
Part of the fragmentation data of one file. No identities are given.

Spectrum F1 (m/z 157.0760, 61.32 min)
157.076 <100> 130.065 <1>
